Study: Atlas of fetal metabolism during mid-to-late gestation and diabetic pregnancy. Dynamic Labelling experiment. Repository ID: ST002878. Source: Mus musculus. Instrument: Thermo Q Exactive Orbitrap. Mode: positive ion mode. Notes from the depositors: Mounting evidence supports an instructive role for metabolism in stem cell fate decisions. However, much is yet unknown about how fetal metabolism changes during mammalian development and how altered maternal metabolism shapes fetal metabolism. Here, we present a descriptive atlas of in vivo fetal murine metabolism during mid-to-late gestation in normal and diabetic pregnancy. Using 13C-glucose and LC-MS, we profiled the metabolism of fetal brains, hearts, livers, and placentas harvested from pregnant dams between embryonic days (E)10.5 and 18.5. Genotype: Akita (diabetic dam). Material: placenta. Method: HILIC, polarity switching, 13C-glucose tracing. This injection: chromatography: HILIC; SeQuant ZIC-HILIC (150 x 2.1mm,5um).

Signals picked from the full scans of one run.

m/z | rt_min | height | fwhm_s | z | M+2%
118.089 | 8.14 | 1.0e4 | 20 | - | -
325.091 | 8.14 | 9.1e3 | 17 | - | -
190.118 | 8.14 | 8.1e3 | 13 | - | -
450.017 | 8.20 | 7.3e4 | 20 | 1 | -
130.159 | 8.20 | 6.4e4 | 23 | - | -
95.086 | 8.20 | 6.1e4 | 344 | - | -
182.057 | 8.20 | 5.1e4 | 17 | - | -
161.992 | 8.20 | 3.5e4 | 23 | - | -
231.026 | 8.20 | 3.2e4 | 20 | - | -
348.990 | 8.20 | 2.9e4 | 23 | - | -
506.123 | 8.20 | 2.5e4 | 13 | - | -
112.116 | 8.20 | 2.4e4 | 164 | - | -
591.035 | 8.20 | 2.3e4 | 20 | - | -
375.095 | 8.20 | 2.2e4 | 20 | - | -
319.160 | 8.20 | 2.0e4 | 13 | - | -
314.122 | 8.20 | 2.0e4 | 13 | - | -
133.049 | 8.20 | 1.9e4 | 20 | - | -
142.020 | 8.20 | 1.8e4 | 13 | - | -
810.322 | 8.20 | 1.6e4 | 23 | - | -
364.992 | 8.20 | 1.6e4 | 20 | - | -
484.140 | 8.20 | 1.4e4 | 17 | - | -
798.588 | 8.20 | 1.3e4 | 20 | - | -
490.009 | 8.20 | 1.2e4 | 17 | - | -
241.985 | 8.20 | 1.2e4 | 23 | - | -
115.039 | 8.20 | 1.0e4 | 27 | - | -
471.999 | 8.20 | 1.0e4 | 17 | - | -
167.979 | 8.20 | 1.0e4 | 23 | - | -
222.112 | 8.20 | 9.8e3 | 370 | - | -
220.132 | 8.20 | 8.4e3 | 334 | - | -
124.112 | 8.20 | 5.4e3 | 74 | - | -
569.053 | 8.25 | 7.7e4 | 20 | 1 | -
298.096 | 8.25 | 6.4e4 | 20 | - | -
424.063 | 8.25 | 6.2e4 | 13 | - | -
446.045 | 8.25 | 5.5e4 | 17 | - | -
205.035 | 8.25 | 4.4e4 | 20 | - | -
798.682 | 8.25 | 3.7e4 | 16 | - | -
290.145 | 8.25 | 3.4e4 | 20 | - | -
468.027 | 8.25 | 3.0e4 | 17 | - | -
221.076 | 8.25 | 2.4e4 | 20 | - | -
179.982 | 8.25 | 2.2e4 | 20 | - | -
343.011 | 8.25 | 2.2e4 | 20 | - | -
587.063 | 8.25 | 2.1e4 | 13 | - | -
710.072 | 8.25 | 1.8e4 | 13 | - | -
609.045 | 8.25 | 1.7e4 | 13 | - | -
732.055 | 8.25 | 1.6e4 | 13 | - | -
488.001 | 8.25 | 1.4e4 | 13 | - | -
212.111 | 8.25 | 1.3e4 | 36 | - | -
466.019 | 8.25 | 1.3e4 | 13 | - | -
143.023 | 8.25 | 1.2e4 | 17 | - | -
264.089 | 8.25 | 1.2e4 | 13 | - | -
244.092 | 8.25 | 1.1e4 | 17 | - | -
124.039 | 8.25 | 7.4e3 | 350 | - | -
212.060 | 8.25 | 6.4e3 | 40 | - | -
131.053 | 8.25 | 5.7e3 | 23 | - | -
327.008 | 8.30 | 8.0e4 | 23 | - | -
212.105 | 8.30 | 5.4e4 | 49 | - | -
798.863 | 8.30 | 5.1e4 | 23 | - | -
799.044 | 8.30 | 5.0e4 | 20 | - | -
262.139 | 8.30 | 4.9e4 | 20 | - | -
220.003 | 8.30 | 4.7e4 | 23 | - | -
304.160 | 8.30 | 3.9e4 | 29 | - | -
798.771 | 8.30 | 3.8e4 | 23 | - | -
148.071 | 8.30 | 3.5e4 | 13 | - | -
245.073 | 8.30 | 3.3e4 | 13 | - | -
732.457 | 8.30 | 3.1e4 | 26 | - | -
639.121 | 8.30 | 2.8e4 | 17 | - | -
878.548 | 8.30 | 2.7e4 | 13 | - | -
799.226 | 8.30 | 2.6e4 | 26 | - | -
878.749 | 8.30 | 2.4e4 | 16 | - | -
799.319 | 8.30 | 2.3e4 | 20 | - | -
878.847 | 8.30 | 2.2e4 | 26 | - | -
810.687 | 8.30 | 2.1e4 | 26 | - | -
420.161 | 8.30 | 1.8e4 | 16 | - | -
976.275 | 8.30 | 1.8e4 | 26 | - | -
230.186 | 8.30 | 1.7e4 | 13 | - | -
223.074 | 8.30 | 1.7e4 | 13 | - | -
810.869 | 8.30 | 1.5e4 | 29 | - | -
248.087 | 8.30 | 1.4e4 | 16 | - | -
335.134 | 8.30 | 1.3e4 | 13 | - | -
976.164 | 8.30 | 1.2e4 | 33 | 3 | -
799.410 | 8.30 | 1.1e4 | 30 | - | -
133.061 | 8.30 | 1.1e4 | 23 | - | -
976.052 | 8.30 | 1.0e4 | 20 | 3 | -
394.026 | 8.30 | 8.3e3 | 17 | - | -
211.169 | 8.30 | 5.2e3 | 77 | - | -
335.072 | 8.36 | 8.0e4 | 20 | - | -
349.053 | 8.36 | 6.3e4 | 20 | - | -
275.170 | 8.36 | 6.0e4 | 13 | - | -
253.007 | 8.36 | 5.2e4 | 30 | - | -
798.954 | 8.36 | 4.9e4 | 26 | - | -
268.102 | 8.36 | 4.1e4 | 16 | - | -
799.136 | 8.36 | 3.3e4 | 26 | - | -
732.374 | 8.36 | 3.2e4 | 30 | - | -
124.937 | 8.36 | 3.0e4 | 46 | - | -
810.594 | 8.36 | 2.9e4 | 20 | - | -
732.290 | 8.36 | 2.6e4 | 30 | 3 | -
397.147 | 8.36 | 2.5e4 | 13 | - | -
878.649 | 8.36 | 2.5e4 | 23 | - | -
422.223 | 8.36 | 2.5e4 | 13 | - | -
810.778 | 8.36 | 2.3e4 | 16 | - | -
371.034 | 8.36 | 2.0e4 | 16 | - | -
732.708 | 8.36 | 1.8e4 | 23 | - | -
732.207 | 8.36 | 1.6e4 | 20 | 3 | -
303.176 | 8.36 | 1.4e4 | 13 | - | -
891.654 | 8.36 | 1.4e4 | 20 | - | -
357.054 | 8.36 | 1.4e4 | 40 | - | -
444.959 | 8.36 | 1.3e4 | 20 | - | -
290.084 | 8.36 | 1.3e4 | 26 | - | -
743.130 | 8.36 | 1.3e4 | 26 | - | -
743.212 | 8.36 | 1.2e4 | 20 | - | -
743.045 | 8.36 | 1.1e4 | 26 | - | -
201.964 | 8.36 | 1.0e4 | 33 | - | -
559.155 | 8.36 | 1.0e4 | 50 | - | -
119.085 | 8.36 | 6.2e3 | 40 | - | -
810.957 | 8.36 | 5.9e3 | 20 | - | -
175.082 | 8.42 | 5.4e4 | 16 | - | -
810.504 | 8.42 | 2.2e4 | 33 | - | -
810.412 | 8.42 | 1.3e4 | 33 | - | -
878.948 | 8.42 | 1.1e4 | 20 | - | -
343.932 | 8.42 | 5.7e3 | 23 | - | -
293.097 | 8.47 | 8.8e4 | 16 | - | -
748.295 | 8.47 | 5.2e4 | 16 | - | -
147.112 | 8.47 | 4.6e4 | 16 | - | -
152.070 | 8.47 | 3.6e4 | 23 | - | -
305.948 | 8.47 | 3.4e4 | 23 | - | -
110.060 | 8.47 | 2.6e4 | 23 | - | -
191.066 | 8.47 | 2.3e4 | 16 | - | -
283.966 | 8.47 | 2.1e4 | 20 | - | -
770.277 | 8.47 | 1.5e4 | 20 | - | -
321.951 | 8.47 | 1.2e4 | 23 | - | -
423.898 | 8.47 | 1.1e4 | 16 | - | -
179.048 | 8.47 | 9.2e3 | 67 | - | -
401.916 | 8.47 | 9.1e3 | 16 | - | -
446.018 | 8.47 | 8.1e3 | 16 | - | -
274.989 | 8.47 | 7.1e3 | 16 | - | -
191.053 | 8.47 | 5.2e3 | 61 | - | -
420.317 | 8.47 | 4.0e3 | 16 | - | -
338.075 | 8.52 | 8.7e4 | 16 | - | -
234.144 | 8.52 | 4.2e4 | 33 | - | -
298.136 | 8.52 | 2.7e4 | 16 | - | -
287.063 | 8.52 | 1.9e4 | 16 | - | -
380.856 | 8.52 | 1.5e4 | 16 | - | -
207.005 | 8.52 | 1.4e4 | 17 | - | -
99.044 | 8.52 | 1.2e4 | 33 | - | -
176.961 | 8.52 | 9.3e3 | 16 | - | -
213.123 | 8.52 | 8.5e3 | 61 | - | -
322.872 | 8.52 | 8.1e3 | 20 | - | -
425.906 | 8.52 | 8.1e3 | 16 | - | -
310.086 | 8.52 | 5.5e3 | 16 | - | -
263.053 | 8.52 | 5.3e3 | 20 | - | -
94.065 | 8.52 | 5.3e3 | 82 | - | -
137.065 | 8.52 | 4.4e3 | 23 | - | -
283.018 | 8.58 | 9.1e4 | 23 | 1 | -
562.152 | 8.58 | 5.8e4 | 20 | 1 | -
262.906 | 8.58 | 3.9e4 | 23 | - | -
212.107 | 8.58 | 2.9e4 | 30 | - | -
305.000 | 8.58 | 2.2e4 | 26 | - | -
300.890 | 8.58 | 1.3e4 | 26 | - | -
219.133 | 8.58 | 1.3e4 | 13 | - | -
382.864 | 8.58 | 1.3e4 | 20 | - | -
584.134 | 8.58 | 1.2e4 | 13 | - | -
891.454 | 8.58 | 1.1e4 | 33 | - | -
244.895 | 8.58 | 8.1e3 | 26 | - | -
166.086 | 8.58 | 5.5e3 | 20 | - | -
105.110 | 8.58 | 5.0e3 | 37 | - | -
447.066 | 8.63 | 7.4e4 | 17 | 1 | -
346.039 | 8.63 | 4.0e4 | 17 | - | -
289.161 | 8.63 | 3.4e4 | 13 | - | -
178.992 | 8.63 | 3.3e4 | 20 | - | -
233.149 | 8.63 | 3.2e4 | 13 | - | -
293.083 | 8.63 | 2.9e4 | 17 | - | -
247.139 | 8.63 | 1.8e4 | 13 | - | -
220.057 | 8.63 | 1.7e4 | 20 | - | -
256.074 | 8.63 | 1.3e4 | 24 | - | -
354.034 | 8.63 | 7.0e3 | 47 | - | -
213.047 | 8.63 | 6.7e3 | 16 | - | -
212.127 | 8.63 | 5.6e3 | 37 | - | -
135.080 | 8.63 | 5.5e3 | 27 | - | -
100.112 | 8.69 | 9.9e4 | 109 | 1 | -
164.930 | 8.69 | 7.5e4 | 78 | - | -
204.134 | 8.69 | 6.6e4 | 20 | - | -
631.147 | 8.69 | 3.8e4 | 17 | 1 | -
112.108 | 8.69 | 1.8e4 | 118 | - | -
284.888 | 8.69 | 8.0e3 | 37 | - | -
180.903 | 8.69 | 7.0e3 | 69 | - | -
393.284 | 8.69 | 6.0e3 | 108 | - | -
219.005 | 8.74 | 5.1e4 | 17 | - | -
290.145 | 8.74 | 4.1e4 | 17 | - | -
313.028 | 8.74 | 2.4e4 | 20 | - | -
237.015 | 8.74 | 1.6e4 | 20 | - | -
528.078 | 8.74 | 1.5e4 | 20 | - | -
338.143 | 8.74 | 1.3e4 | 44 | - | -
285.120 | 8.74 | 1.2e4 | 31 | - | -
522.070 | 8.74 | 9.8e3 | 13 | - | -
187.107 | 8.74 | 8.1e3 | 50 | - | -
550.060 | 8.74 | 8.0e3 | 13 | - | -
234.064 | 8.74 | 7.8e3 | 62 | - | -
140.994 | 8.74 | 7.2e3 | 13 | - | -
406.201 | 8.74 | 7.2e3 | 59 | - | -
646.193 | 8.74 | 7.2e3 | 20 | - | -
